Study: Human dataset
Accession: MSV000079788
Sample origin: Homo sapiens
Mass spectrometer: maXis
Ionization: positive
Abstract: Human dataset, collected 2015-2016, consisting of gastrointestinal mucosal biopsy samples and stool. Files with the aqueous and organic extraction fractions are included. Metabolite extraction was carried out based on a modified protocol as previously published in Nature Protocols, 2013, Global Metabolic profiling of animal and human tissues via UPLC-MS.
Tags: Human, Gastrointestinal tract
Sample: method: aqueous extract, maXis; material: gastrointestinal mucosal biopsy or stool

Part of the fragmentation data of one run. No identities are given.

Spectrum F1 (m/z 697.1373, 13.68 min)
99.0776,4%  117.0909,5%  175.1352,6%  186.1244,6%  215.1408,5%  331.2010,5%  387.2432,6%  405.2385,5%  446.2771,5%  447.2887,5%  505.3380,5%  561.3717,5%  563.3717,7%  579.3592,4%  621.4067,5%  657.9335,5%  660.6572,4%  697.1334,100%

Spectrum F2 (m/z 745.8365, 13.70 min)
108.0835,7%  133.0819,5%  175.1311,11%  240.0577,5%  262.1308,9%  368.2067,5%  445.9408,5%  493.2996,6%  504.3299,5%  505.3310,5%  506.3386,5%  545.3796,5%  621.4158,5%  622.4141,6%  679.4718,8%  692.7964,9%  744.2166,5%  745.8369,100%

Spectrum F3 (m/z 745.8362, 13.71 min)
157.1067,5%  159.1413,6%  175.1316,7%  233.1787,5%  333.1837,5%  435.2426,10%  447.2992,5%  490.3325,5%  496.3437,5%  505.3189,5%  544.0976,5%  554.8591,5%  563.3657,5%  621.4117,6%  679.4820,6%  742.4863,5%  743.9869,6%  745.8348,100%

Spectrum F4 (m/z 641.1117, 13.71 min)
117.0939,75%  186.1252,65%  331.2108,61%  351.7205,50%  380.7491,56%  389.2455,100%  409.2614,69%  438.2778,79%  438.7877,73%  447.2907,97%  467.3043,64%  467.8105,54%  496.3268,55%  505.3354,84%  506.3355,51%  563.3665,54%  621.4183,50%  639.0885,85%

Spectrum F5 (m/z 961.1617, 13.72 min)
175.1299,6%  181.9586,5%  186.1244,6%  275.1482,7%  387.2402,8%  430.4438,5%  504.3031,6%  565.3616,6%  621.4166,5%  737.5086,5%  739.5076,5%  848.5583,6%  858.2104,6%  875.9539,6%  880.8437,5%  902.6005,5%  958.6472,6%  961.1625,100%

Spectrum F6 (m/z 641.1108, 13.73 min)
186.1232,29%  313.1944,37%  331.2037,34%  351.2230,36%  380.2439,42%  380.7509,25%  409.2639,71%  409.7678,43%  438.2838,74%  438.7890,43%  447.2951,100%  467.3069,48%  496.3268,42%  505.3431,31%  525.3448,43%  525.8431,39%  612.9165,29%  639.1069,29%

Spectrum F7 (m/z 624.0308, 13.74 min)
393.9697,3%  413.9752,3%  415.9713,2%  455.9863,3%  475.9905,4%  477.9881,5%  540.0053,13%  558.0160,4%  622.0287,100%  624.0366,3%

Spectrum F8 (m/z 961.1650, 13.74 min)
177.1187,5%  186.1229,4%  190.9035,5%  215.1554,5%  253.8232,5%  273.1875,5%  291.1983,5%  390.2512,5%  429.2761,4%  563.3667,7%  679.4677,7%  847.5382,6%  858.9089,5%  863.5521,5%  932.2818,6%  953.3456,5%  959.5209,5%  961.1694,100%

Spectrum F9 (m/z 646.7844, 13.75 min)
175.1371,57%  186.1220,50%  331.1986,45%  351.2285,53%  380.2452,44%  389.2478,79%  408.2709,50%  409.7601,56%  438.2842,58%  445.2734,57%  447.2889,81%  496.8217,51%  503.3168,54%  505.3335,44%  583.4161,47%  621.4138,97%  643.7645,100%  644.7858,53%

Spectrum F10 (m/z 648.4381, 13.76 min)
117.0904,3%  157.1017,2%  186.1219,2%  255.1522,2%  342.2110,2%  366.2398,2%  380.2440,2%  389.2494,5%  400.2694,2%  409.2632,3%  409.7601,2%  438.2804,2%  447.2936,3%  496.3197,2%  525.8444,2%  563.3788,3%  621.4190,3%  648.4374,100%

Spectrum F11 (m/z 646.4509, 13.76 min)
117.0908,72%  157.1227,64%  175.1323,60%  232.1136,57%  371.7372,47%  380.2416,74%  389.2483,67%  438.2826,79%  447.2903,100%  449.2925,69%  505.3322,71%  561.3699,57%  621.4182,57%  642.8409,51%  643.4153,54%  643.4349,47%  643.4474,71%  644.4383,56%

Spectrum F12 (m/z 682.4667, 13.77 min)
117.0907,12%  137.1131,6%  175.1323,7%  329.1795,4%  409.2621,5%  438.2781,6%  491.3083,4%  545.3808,7%  563.3760,5%  583.8633,4%  628.7506,6%  629.4253,6%  650.1414,4%  652.0203,4%  678.4492,4%  678.9521,5%  679.4563,5%  682.4595,100%

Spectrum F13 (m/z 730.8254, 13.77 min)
108.0849,7%  166.1230,8%  175.1308,9%  186.1237,8%  313.2053,7%  389.2497,9%  423.4572,6%  446.2830,8%  467.3051,6%  648.1081,9%  673.1021,7%  679.4490,7%  727.1589,7%  727.9781,6%  728.5059,7%  728.9484,6%  728.9926,6%  730.8264,100%

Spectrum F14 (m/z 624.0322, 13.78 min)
393.9695,3%  413.9766,3%  415.9720,2%  455.9874,3%  475.9928,3%  477.9859,5%  540.0045,13%  558.0143,5%  622.0291,100%  624.0330,2%

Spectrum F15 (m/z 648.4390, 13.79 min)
175.0668,2%  351.2238,1%  371.2350,2%  380.2508,2%  389.2488,3%  400.2588,2%  409.2652,2%  409.7606,2%  429.2767,2%  438.7898,2%  447.2907,4%  467.3034,3%  487.3215,2%  496.3170,2%  505.3330,3%  621.4053,1%  621.4193,2%  648.4393,100%

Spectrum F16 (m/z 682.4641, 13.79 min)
115.0790,4%  117.0900,4%  157.1006,6%  166.1229,5%  175.1343,5%  197.1126,4%  389.2592,5%  402.2573,5%  429.2858,5%  433.2803,5%  438.7913,4%  447.2917,6%  467.2985,5%  650.9483,4%  665.4402,4%  666.4656,4%  679.4490,4%  682.4606,100%

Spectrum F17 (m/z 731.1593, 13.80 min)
115.0750,4%  157.1248,5%  175.1347,6%  195.0074,5%  233.1665,5%  375.2428,4%  391.2289,5%  446.3003,5%  447.2976,5%  467.8085,4%  488.3168,5%  505.3265,5%  547.3315,5%  648.3613,4%  679.4651,4%  727.6060,5%  729.6581,5%  731.1583,100%

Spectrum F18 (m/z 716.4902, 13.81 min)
108.0855,12%  117.0908,11%  133.0851,13%  157.1177,8%  175.1369,11%  195.0073,10%  289.1708,9%  331.2042,9%  405.2574,8%  429.2793,14%  438.2411,8%  439.2875,7%  447.2927,8%  448.2784,11%  468.3011,13%  510.3113,7%  713.9786,12%  716.4853,100%

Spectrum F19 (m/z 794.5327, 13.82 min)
117.0890,18%  330.1839,10%  389.2439,10%  438.2995,11%  481.3086,10%  486.8037,12%  496.3320,14%  641.9059,13%  646.7202,11%  682.4877,10%  684.4648,10%  711.4436,11%  740.8204,12%  754.9901,13%  782.6353,10%  788.9169,10%  791.5331,12%  794.5304,100%

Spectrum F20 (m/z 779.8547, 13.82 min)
108.0878,9%  187.1248,7%  233.1708,8%  244.1606,7%  342.2403,6%  429.1851,7%  450.2785,6%  460.3015,7%  533.8449,7%  611.8906,7%  664.8992,7%  721.7981,9%  726.1438,8%  755.6628,7%  776.0325,9%  776.4976,7%  777.2635,9%  779.8542,100%

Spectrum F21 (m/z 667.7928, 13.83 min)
108.0882,11%  115.0767,10%  157.1246,8%  175.1335,7%  186.1206,8%  291.2118,7%  331.2190,6%  380.2421,8%  393.7526,6%  433.2769,6%  447.2858,9%  448.2830,8%  467.3119,9%  473.2953,7%  491.3277,8%  505.3334,8%  622.0256,8%  667.7849,100%

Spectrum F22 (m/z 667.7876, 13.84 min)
117.0926,5%  137.1068,4%  175.1314,5%  186.1211,5%  190.8988,5%  255.1568,4%  284.8166,4%  331.2053,5%  371.2521,4%  389.2540,6%  487.3394,4%  496.3300,5%  505.3293,4%  561.3687,4%  622.0252,10%  648.1166,4%  648.4229,8%  667.7865,100%

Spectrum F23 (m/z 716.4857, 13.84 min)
117.0892,10%  137.1123,6%  157.1071,9%  175.1311,10%  206.1380,6%  215.1368,6%  234.1707,9%  308.2866,9%  446.2685,6%  468.3035,6%  505.3333,10%  553.3253,7%  563.3776,9%  674.9232,8%  697.1412,7%  711.4467,6%  712.8799,7%  716.4868,100%

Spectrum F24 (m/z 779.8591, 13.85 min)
99.0836,7%  184.0761,10%  329.7031,7%  371.2393,8%  396.2445,7%  420.7869,7%  429.2841,7%  432.2744,9%  491.2885,8%  517.8314,9%  606.8992,8%  716.8342,9%  728.5133,9%  730.8367,8%  748.4968,8%  777.0166,11%  777.5554,9%  779.8557,100%

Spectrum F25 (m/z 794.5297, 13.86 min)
97.0713,13%  131.0883,17%  265.1618,13%  355.2891,14%  379.2321,15%  391.2456,14%  438.2995,14%  483.3235,17%  483.8050,13%  525.3453,22%  549.0992,16%  596.1317,13%  607.4017,23%  651.6592,14%  696.6871,15%  755.1815,15%  765.5337,15%  794.5288,100%

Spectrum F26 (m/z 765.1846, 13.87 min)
117.0896,7%  233.1709,7%  291.2255,5%  438.2913,9%  453.2792,6%  464.2792,8%  480.9595,6%  554.3724,8%  576.3949,8%  621.4128,7%  699.4636,6%  706.4604,6%  711.8036,9%  750.4802,6%  755.5154,6%  761.4949,7%  763.3068,6%  765.1783,100%

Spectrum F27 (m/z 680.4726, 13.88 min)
175.1319,50%  176.0724,36%  179.1170,63%  233.1683,46%  380.2505,69%  409.2626,60%  431.2641,53%  505.3223,51%  518.3203,37%  547.3426,41%  612.9005,39%  622.4348,38%  625.9171,52%  632.8171,37%  665.4543,48%  677.7814,58%  678.1136,100%  678.4547,90%

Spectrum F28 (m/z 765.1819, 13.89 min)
233.1752,5%  371.2453,7%  389.2528,7%  424.2647,7%  504.8976,5%  554.3599,6%  555.8589,5%  679.4557,5%  706.7991,6%  715.4792,6%  716.1510,6%  716.4739,9%  721.9107,5%  727.8906,6%  752.2041,5%  761.2537,5%  761.8524,7%  765.1796,100%

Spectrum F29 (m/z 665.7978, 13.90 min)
186.1228,47%  215.1446,46%  313.1947,71%  331.2031,47%  350.2214,49%  380.2382,58%  389.2473,100%  438.2896,70%  447.2908,50%  458.3045,53%  496.3288,50%  505.3377,46%  621.4154,65%  622.0245,58%  662.7701,92%  663.1065,50%  663.4321,67%  663.9391,51%

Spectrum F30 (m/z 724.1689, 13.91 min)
417.2673,21%  504.8127,19%  562.3624,18%  583.3945,20%  621.4151,18%  622.4203,17%  667.4421,74%  667.7880,100%  668.1242,24%  668.4509,27%  668.7783,25%  721.4632,29%  721.7767,24%  721.8218,19%  721.9818,27%  722.1530,25%  722.2296,30%  722.4718,18%
